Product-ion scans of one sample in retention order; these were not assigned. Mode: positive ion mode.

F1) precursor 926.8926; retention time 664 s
strong (>30%): 494.5634 495.5662
medium (5-30%): 226.9477 455.3131 493.4715 496.5680 734.1559 786.9965 923.5181
weak (<5%): 746.9328

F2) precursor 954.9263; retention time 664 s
strong (>30%): 522.5956 523.5994
medium (5-30%): 226.9506 455.3086 456.3153 524.6091
weak (<5%): 227.9582 521.5964 633.5120 952.5547

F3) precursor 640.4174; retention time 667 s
strong (>30%): 121.1378 130.0212 227.0172 320.9646 437.9577 488.9157 508.9319 569.4570 637.5519 638.0448

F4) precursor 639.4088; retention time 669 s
strong (>30%): 183.1078 227.0174 287.2120 365.0139 484.3806 569.4635 570.4644 607.5321 637.5757 637.6662

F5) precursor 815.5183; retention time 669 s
strong (>30%): 159.0033 203.1117 227.0081 320.9392 431.0308 585.6441 634.4984 658.5471 812.7487 813.8688

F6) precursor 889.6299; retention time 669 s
strong (>30%): 227.0090 455.4270 456.4325 887.7941
medium (5-30%): 130.0351 441.4083 478.3520 499.0347 539.3749 593.4182

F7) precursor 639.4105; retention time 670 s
strong (>30%): 639.4081
medium (5-30%): 569.3125 570.3196 636.4604 637.4392
weak (<5%): 219.1032 233.0806 265.9583 591.2953 637.3836

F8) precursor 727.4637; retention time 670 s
strong (>30%): 685.4348 727.4604
medium (5-30%): 226.9518 252.8750 388.8490 434.9949 436.2881 438.2679 474.2549 524.8367

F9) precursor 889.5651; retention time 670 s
strong (>30%): 226.9479 455.3132 456.3167 887.5727 889.5529
medium (5-30%): 158.9624 439.5022 457.3206 593.2680 611.2470

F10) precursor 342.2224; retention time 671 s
strong (>30%): 340.3568
medium (5-30%): 327.2027 340.1784 342.2244
weak (<5%): 131.0730 184.8914 276.9857 315.2130 340.4091 340.6799

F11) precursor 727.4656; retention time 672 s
strong (>30%): 727.4600
medium (5-30%): 201.0738 252.8733 266.9942 311.1887 472.2587 556.8705 685.4305 685.4794 723.4908

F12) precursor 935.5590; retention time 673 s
strong (>30%): 226.9496 494.5635 534.2568 579.2556 935.5518
medium (5-30%): 503.2391 503.4443 522.5983 535.2645 552.2313

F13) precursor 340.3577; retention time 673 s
strong (>30%): 340.3532
medium (5-30%): 102.0872 166.0851 323.1644 338.2823
weak (<5%): 116.1041 217.0711 275.1955 295.1711 327.1158

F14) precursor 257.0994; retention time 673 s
strong (>30%): 257.0983
medium (5-30%): 130.1240 187.0676 201.0900 209.9721 255.1172 255.1847

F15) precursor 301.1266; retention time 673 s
strong (>30%): 301.1223
medium (5-30%): 100.0782 122.0943 135.0003 162.8994 184.8879 186.8907 232.0869 284.1791 298.2497

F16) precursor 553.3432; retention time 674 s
strong (>30%): 497.2775
medium (5-30%): 498.2802 551.3532
weak (<5%): 226.9515 441.2150 499.2794 538.3017 551.6252 551.8263 553.3491

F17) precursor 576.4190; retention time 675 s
strong (>30%): 307.1059 363.1700 475.2946 520.3530 521.3561
medium (5-30%): 308.1109 364.1718 419.2282 476.2955 576.4235

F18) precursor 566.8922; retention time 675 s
strong (>30%): 158.9617 226.9504 294.9415 362.9228 430.9096
medium (5-30%): 388.8394 431.0212 475.2834 495.8562 522.5624

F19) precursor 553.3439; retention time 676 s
strong (>30%): 497.2780 498.2803 551.3552
medium (5-30%): 441.2180 442.2193 499.2862 538.3058 550.6061 550.6212 551.6332

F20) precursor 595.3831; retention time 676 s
strong (>30%): 497.2754 595.3779
medium (5-30%): 226.9480 362.9253 430.9167 456.8349 498.2879 525.2830 547.2778 593.3667

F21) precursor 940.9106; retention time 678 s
strong (>30%): 494.6898 495.6930 936.7925 937.7990
medium (5-30%): 227.0065 534.3990 579.4023 580.4042 581.4155 938.7986

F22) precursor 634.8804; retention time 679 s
strong (>30%): 159.0019 227.0060 295.0074 363.0146 431.0201 569.4496
medium (5-30%): 157.1760 266.0246 432.0172 499.0275

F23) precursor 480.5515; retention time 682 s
strong (>30%): 130.0212 227.0053 284.8900 343.6993 369.4164 372.2607 424.3141 441.4095 442.3969 477.4447

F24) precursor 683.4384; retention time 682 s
strong (>30%): 189.1250 227.0114 244.1846 275.0547 363.0075 441.3884 499.0112 613.4995 654.0222 681.5602

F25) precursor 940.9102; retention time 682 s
strong (>30%): 227.0068 494.6888 495.6923 936.7945
medium (5-30%): 431.0172 496.7016 552.3944 580.4138 639.4379 937.7983

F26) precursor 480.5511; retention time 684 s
strong (>30%): 441.5251 464.7596 477.4653
medium (5-30%): 152.9628 378.4430 411.4241 447.0028 451.4502 477.5015 479.0109

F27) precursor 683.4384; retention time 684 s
strong (>30%): 181.2115 257.2023 269.3376 305.3031 363.1126 402.1569 476.1959 613.6543 626.8574 672.0301

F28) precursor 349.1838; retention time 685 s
strong (>30%): 107.0607 112.8660 130.0547 214.2122 239.2086 347.2851 347.3176 347.3938

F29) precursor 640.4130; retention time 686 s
strong (>30%): 126.1320 213.1587 227.0681 289.2375 439.4049 473.1285 559.6202 569.6125 570.6082 608.6841

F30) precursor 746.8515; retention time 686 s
strong (>30%): 135.0791 227.0691 267.0981 325.2200 402.1615 431.1271 473.1085 490.5838 553.1165 744.8167

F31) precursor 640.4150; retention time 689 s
strong (>30%): 348.1126 365.0223 468.3874 485.4054 569.4521 571.0284 590.5186 607.0699 637.5342 638.5127

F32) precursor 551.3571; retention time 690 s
strong (>30%): 551.3534
medium (5-30%): 133.0996 142.0703 169.0977 226.9646 254.2834 283.3140 481.2580 549.4552 549.8267

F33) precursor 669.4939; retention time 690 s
strong (>30%): 226.9474 667.4031 669.4880
medium (5-30%): 129.9883 158.9609 311.2930 362.9248 375.1520 430.9101 666.4980

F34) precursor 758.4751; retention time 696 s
strong (>30%): 227.0593 363.0963 431.1123 502.4737 503.4675 504.4726 755.8185 756.8348
medium (5-30%): 276.3278 488.9969

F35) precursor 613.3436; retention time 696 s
strong (>30%): 221.1898 355.2351 356.2437 373.4303 381.1175 421.2063 578.4091 610.4771 611.6512 611.7015

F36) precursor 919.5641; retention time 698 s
strong (>30%): 227.0584 477.4953 506.5127 536.4948 563.5388 578.5654 579.5671 591.5477 901.9798 918.0202

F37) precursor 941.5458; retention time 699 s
strong (>30%): 227.0588 431.1185 494.7939 522.8487
medium (5-30%): 295.0830 495.8116 514.4790 523.8506 635.1774 703.1964

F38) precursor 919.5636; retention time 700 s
strong (>30%): 477.4923 503.4862 506.5085 507.5126 518.4805 563.5323 578.5651 604.5558 651.5906 901.9882

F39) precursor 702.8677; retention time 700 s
strong (>30%): 227.0587 431.1211 499.1396
medium (5-30%): 122.1580 159.0398 363.0988 402.1240 432.1207 567.1592 699.3182

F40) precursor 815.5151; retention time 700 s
strong (>30%): 227.0582 363.1017
medium (5-30%): 159.0375 201.0482 371.3900 389.0359 403.4603 495.8073 776.1824 813.8536

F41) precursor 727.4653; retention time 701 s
strong (>30%): 177.1984 227.0577 247.2428 321.0144 431.1319 437.3997 590.7744 685.7490 686.7676 725.7581

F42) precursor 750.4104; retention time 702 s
strong (>30%): 709.7232 710.7253 711.7213
medium (5-30%): 159.0421 227.0591 683.7602 712.7252 747.2112 748.2126 748.8242

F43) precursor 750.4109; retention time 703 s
strong (>30%): 709.7202 710.7264 711.7232
medium (5-30%): 227.0583 363.0991 495.8070 683.8037 712.7268 714.7301 747.2064

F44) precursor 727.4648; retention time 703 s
strong (>30%): 184.9723 227.0575 252.9962 359.4257 494.8146 523.1724 657.6716 685.7745 695.7930 725.7346

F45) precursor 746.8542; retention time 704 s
strong (>30%): 709.7197 710.7249
medium (5-30%): 227.0596 693.6835 711.7233 744.8217
weak (<5%): 215.2532 651.8114 743.7913 743.8902

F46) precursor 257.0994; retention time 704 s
strong (>30%): 69.9250 90.0208 97.9377 121.0424 144.1324 173.9591 187.1454 255.1816 255.2760 255.3053

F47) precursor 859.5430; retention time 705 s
strong (>30%): 227.0586 363.0982 441.5121 442.5026 494.8050
medium (5-30%): 266.0906 295.0809 431.1198 439.7178 729.1196

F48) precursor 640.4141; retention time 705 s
strong (>30%): 159.0416 165.0923 171.1348 227.0589 353.4050 519.8901 569.5755 570.5935 586.5627 637.7477

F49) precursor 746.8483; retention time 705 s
strong (>30%): 709.7225
medium (5-30%): 710.7256 711.7255
weak (<5%): 494.8030 632.7308 653.6343 693.6813 694.6786 743.8017 744.8087

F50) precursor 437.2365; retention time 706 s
strong (>30%): 109.1232 185.9782 261.2628 363.0999 371.3303 406.4088 435.3784 435.4283 435.4792

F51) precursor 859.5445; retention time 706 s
strong (>30%): 227.0608 441.5159 442.5023 495.8141 593.0826
medium (5-30%): 266.0939 418.2531 475.9830 476.5434 555.1810

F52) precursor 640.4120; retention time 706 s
strong (>30%): 122.1514 130.0452 144.1467 187.0876 214.2263 243.2397 259.2298 271.1039 569.5870 637.9067

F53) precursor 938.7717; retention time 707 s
strong (>30%): 159.0387 227.0590 494.8015 543.4689 553.4830 557.4775 558.4895 585.5312 644.5691 923.9777

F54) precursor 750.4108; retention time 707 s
strong (>30%): 709.7225 710.7252 711.7233
medium (5-30%): 712.7245
weak (<5%): 227.0588 693.6849 695.6837 713.7322 748.2144

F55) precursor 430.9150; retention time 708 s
strong (>30%): 227.0585
medium (5-30%): 133.1523 159.0393 184.9790 228.0621 229.0613 321.0200 363.1196 382.4125 415.4525

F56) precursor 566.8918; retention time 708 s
strong (>30%): 227.0588 363.0977 431.1180
medium (5-30%): 91.0170 109.0546 159.0401 295.0784 365.1017 499.1787 566.8968

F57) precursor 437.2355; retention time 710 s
strong (>30%): 172.1965 175.2059 209.1346 245.1812 252.9904 301.1004 301.3285 434.4239 434.4962 435.3812

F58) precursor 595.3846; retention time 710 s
strong (>30%): 159.0388 227.0584 343.4019 363.0949 457.0558 496.4874 525.5471 527.5465 592.9167 593.6447

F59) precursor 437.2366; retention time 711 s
strong (>30%): 165.0917 184.9787 243.2336 252.9906 271.2843 293.2389 434.4984 434.6810 435.4541 435.4991

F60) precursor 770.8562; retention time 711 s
strong (>30%): 227.0603 363.1017 567.1628
medium (5-30%): 159.0389 431.1252 499.1404 568.1722 635.1785 703.2061 768.9424

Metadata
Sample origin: Cyanobacteria
Acquired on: maXis
Preparation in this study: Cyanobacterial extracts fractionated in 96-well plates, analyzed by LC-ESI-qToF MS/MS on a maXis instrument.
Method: LC-ESI-qToF MS/MS, maXis
Title: Cyanobacteria
MassIVE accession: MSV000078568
